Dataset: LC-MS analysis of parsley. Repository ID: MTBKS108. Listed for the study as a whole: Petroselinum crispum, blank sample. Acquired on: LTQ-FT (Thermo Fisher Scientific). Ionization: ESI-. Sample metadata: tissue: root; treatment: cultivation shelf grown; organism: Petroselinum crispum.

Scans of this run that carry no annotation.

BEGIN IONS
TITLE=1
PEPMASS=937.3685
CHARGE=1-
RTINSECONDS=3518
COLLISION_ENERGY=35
272.0976 27
273.1111 5
306.1781 4
391.3098 14
392.1517 6
535.4258 4
630.3419 6
631.3732 7
664.2386 91
665.3333 100
808.3281 22
809.4044 23
919.3132 8
920.2575 10
END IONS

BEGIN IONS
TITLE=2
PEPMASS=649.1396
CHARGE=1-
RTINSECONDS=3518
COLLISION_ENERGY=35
272.0720 4
367.0624 4
417.2686 3
449.2271 4
453.2571 4
457.3594 5
519.2424 6
526.7625 5
543.2283 5
581.2548 5
603.3065 6
605.2753 100
606.1281 3
630.6738 12
END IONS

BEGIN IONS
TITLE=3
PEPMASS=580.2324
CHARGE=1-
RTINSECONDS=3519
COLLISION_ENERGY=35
197.1760 10
210.0897 32
235.9711 15
254.1400 66
272.0436 100
277.2740 22
288.0964 29
306.1237 79
307.1236 79
362.4326 16
428.1923 21
436.2756 17
443.0641 14
562.2402 74
END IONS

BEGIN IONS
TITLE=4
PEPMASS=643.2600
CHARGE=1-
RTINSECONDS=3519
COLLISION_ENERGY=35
599.3045 6
600.4694 100
621.6457 2
623.9051 1
END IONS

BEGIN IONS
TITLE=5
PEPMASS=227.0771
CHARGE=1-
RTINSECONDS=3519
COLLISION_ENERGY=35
181.0933 100
183.0962 4
207.1142 2
209.0655 4
END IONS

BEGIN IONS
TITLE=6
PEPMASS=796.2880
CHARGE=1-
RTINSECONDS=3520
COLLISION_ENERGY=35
254.1247 11
288.1501 12
306.2461 10
375.2690 38
452.2806 19
486.2760 53
504.3062 100
520.1821 14
538.2328 32
642.2355 9
667.2608 18
744.4811 16
762.3495 17
778.3399 50
END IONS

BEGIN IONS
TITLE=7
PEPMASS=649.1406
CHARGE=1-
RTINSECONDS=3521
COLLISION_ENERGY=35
272.1246 8
310.2114 4
375.4473 5
473.2694 4
543.8954 4
551.1976 4
587.1898 5
589.3380 4
601.2856 6
602.8465 8
604.0779 4
605.2707 100
630.5630 4
631.3748 12
END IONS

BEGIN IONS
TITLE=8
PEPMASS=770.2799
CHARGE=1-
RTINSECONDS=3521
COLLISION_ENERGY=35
272.1953 7
306.1774 18
576.4285 6
596.3605 100
624.2715 7
638.3691 15
652.3307 56
670.2213 28
708.3907 10
720.5051 9
726.2181 12
734.4047 6
738.2780 20
752.2857 60
END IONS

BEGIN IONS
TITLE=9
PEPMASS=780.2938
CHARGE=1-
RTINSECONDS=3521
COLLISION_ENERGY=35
254.1617 9
288.2708 13
375.1316 36
442.1671 9
452.2906 7
486.2668 59
504.2311 87
651.3399 23
659.3210 13
684.3631 12
710.1614 7
728.3010 81
746.3587 55
762.3654 100
END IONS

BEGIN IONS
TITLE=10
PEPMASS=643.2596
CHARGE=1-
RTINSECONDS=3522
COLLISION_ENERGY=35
487.4156 1
600.3325 100
621.7625 1
END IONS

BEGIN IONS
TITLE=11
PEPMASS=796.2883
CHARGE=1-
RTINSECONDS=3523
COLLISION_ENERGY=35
288.1514 12
323.2141 14
375.2452 45
442.2585 10
452.2852 12
470.2731 11
486.1791 53
504.2362 100
520.3558 9
538.2879 38
667.4138 15
744.3221 15
762.3067 25
778.3830 45
END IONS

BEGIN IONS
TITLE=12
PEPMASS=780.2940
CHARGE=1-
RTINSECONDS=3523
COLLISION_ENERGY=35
254.1292 9
288.1325 9
323.1753 8
357.2617 8
375.1312 31
452.3447 15
486.2484 44
504.2766 58
599.6083 9
651.3994 24
684.4374 7
728.4305 60
746.3464 59
762.3638 100
END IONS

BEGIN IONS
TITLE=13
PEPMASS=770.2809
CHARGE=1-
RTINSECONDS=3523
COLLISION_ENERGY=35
306.2720 20
508.3900 10
596.3455 100
620.2674 10
624.3892 11
638.2253 22
651.8099 15
652.4173 61
669.8026 14
670.4235 65
720.4716 32
734.4467 10
738.2643 60
752.3253 71
END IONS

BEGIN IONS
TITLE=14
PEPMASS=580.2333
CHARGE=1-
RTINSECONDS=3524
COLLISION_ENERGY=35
179.1924 12
210.1381 21
254.2128 35
272.1705 100
273.1470 6
277.2336 10
304.2250 12
306.1826 54
307.1774 77
428.2134 13
484.5065 6
518.4711 6
536.2856 7
562.1868 47
END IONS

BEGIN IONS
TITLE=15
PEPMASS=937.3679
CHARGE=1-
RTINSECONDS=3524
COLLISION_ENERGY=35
272.1790 24
273.2059 7
306.1151 11
392.4335 6
393.3540 16
630.2154 7
631.3103 20
664.3143 20
665.3041 63
666.2980 100
809.3223 14
810.2391 24
895.3594 14
921.2350 6
END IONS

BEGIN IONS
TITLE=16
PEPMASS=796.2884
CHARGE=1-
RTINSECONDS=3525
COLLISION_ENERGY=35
375.1172 41
376.2673 33
486.1612 45
487.1610 42
488.3271 20
504.2267 100
505.3018 91
506.3356 39
538.3544 38
539.2545 27
745.4881 27
763.2977 31
779.3265 72
780.3152 45
END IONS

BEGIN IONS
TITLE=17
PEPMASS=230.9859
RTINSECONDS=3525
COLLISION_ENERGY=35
138.9879 12
151.1924 27
167.1939 9
169.0884 14
170.8539 38
172.0488 22
173.9878 7
180.9856 79
183.8083 8
184.9783 41
187.1245 90
191.1715 18
213.1313 100
216.0582 23
END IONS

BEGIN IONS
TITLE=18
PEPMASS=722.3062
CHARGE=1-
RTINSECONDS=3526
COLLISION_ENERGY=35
306.2025 100
307.1456 76
391.3073 25
449.2175 40
462.2363 24
465.2461 16
627.4960 42
635.3591 26
662.6659 39
663.5552 37
677.0917 31
679.5330 91
691.4180 24
705.2852 96
END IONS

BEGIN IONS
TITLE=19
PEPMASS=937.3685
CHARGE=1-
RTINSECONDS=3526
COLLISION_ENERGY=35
272.1374 25
306.0815 6
391.2200 9
392.0700 6
393.2478 8
647.6451 6
664.2784 23
665.2560 57
666.3493 100
809.4456 14
810.4402 24
877.4055 6
895.5198 6
921.1843 11
END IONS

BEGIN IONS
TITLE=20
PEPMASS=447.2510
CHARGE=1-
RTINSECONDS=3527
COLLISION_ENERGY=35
279.2806 100
403.4413 1
429.0624 1
END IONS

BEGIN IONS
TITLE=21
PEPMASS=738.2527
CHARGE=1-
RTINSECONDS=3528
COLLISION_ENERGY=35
272.0250 6
306.1426 20
562.2249 5
564.3433 25
576.3859 11
602.4166 5
620.2662 55
638.3052 100
676.3152 9
693.8655 6
694.5848 5
702.2172 10
719.8674 14
720.4756 32
END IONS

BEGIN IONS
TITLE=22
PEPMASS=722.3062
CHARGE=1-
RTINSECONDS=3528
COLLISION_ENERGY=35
304.2239 15
306.2181 100
307.2896 35
317.1076 14
449.1869 32
529.1612 14
647.3782 20
675.2355 18
678.4767 32
679.5547 44
688.5072 15
701.3682 20
704.8594 26
705.5140 40
END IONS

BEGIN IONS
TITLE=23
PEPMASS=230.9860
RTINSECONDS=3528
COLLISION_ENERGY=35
130.9553 20
145.1692 15
147.1424 34
154.9767 14
157.0592 22
170.2139 60
170.8311 24
181.0441 66
185.1389 100
187.1235 79
203.0281 24
209.8401 16
213.2306 71
216.0998 64
END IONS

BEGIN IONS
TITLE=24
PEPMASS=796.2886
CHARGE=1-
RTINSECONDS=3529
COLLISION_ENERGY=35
375.2693 27
377.1704 25
486.2126 53
487.3218 30
504.2947 99
505.2782 42
506.2460 49
538.4369 33
539.2974 28
540.3218 35
669.3894 18
764.4080 26
779.3194 57
780.3727 100
END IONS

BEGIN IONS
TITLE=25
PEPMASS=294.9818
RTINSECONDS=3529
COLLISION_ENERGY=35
231.0341 100
277.2156 2
END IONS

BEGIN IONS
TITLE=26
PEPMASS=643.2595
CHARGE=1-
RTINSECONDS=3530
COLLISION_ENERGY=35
599.3333 100
END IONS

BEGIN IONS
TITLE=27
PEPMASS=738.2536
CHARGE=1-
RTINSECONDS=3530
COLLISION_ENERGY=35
306.1324 26
413.2227 7
431.2406 6
562.4099 8
564.3207 52
576.3724 15
602.2088 5
609.2258 7
620.2466 59
638.3118 100
676.3686 19
694.3503 13
702.3470 11
720.2488 47
END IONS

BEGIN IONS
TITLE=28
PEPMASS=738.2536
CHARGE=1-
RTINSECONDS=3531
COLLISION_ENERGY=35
306.1489 29
370.2927 7
403.1796 41
404.2617 16
447.2531 9
448.1781 14
564.3585 9
622.3806 21
640.3771 16
660.2878 8
662.3448 7
696.3094 26
704.1846 22
722.2349 100
END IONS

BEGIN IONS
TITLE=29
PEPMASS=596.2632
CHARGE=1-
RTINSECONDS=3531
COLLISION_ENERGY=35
179.0849 13
254.1249 39
272.1076 100
290.2444 13
291.2451 13
306.0982 10
310.1429 13
323.1878 29
372.1207 11
468.1317 15
552.1716 25
564.4191 46
577.5454 20
578.3084 18
END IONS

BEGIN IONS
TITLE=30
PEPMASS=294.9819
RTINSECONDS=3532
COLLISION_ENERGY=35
128.1228 1
231.0630 100
249.0631 1
251.1564 2
277.0495 3
280.1368 1
END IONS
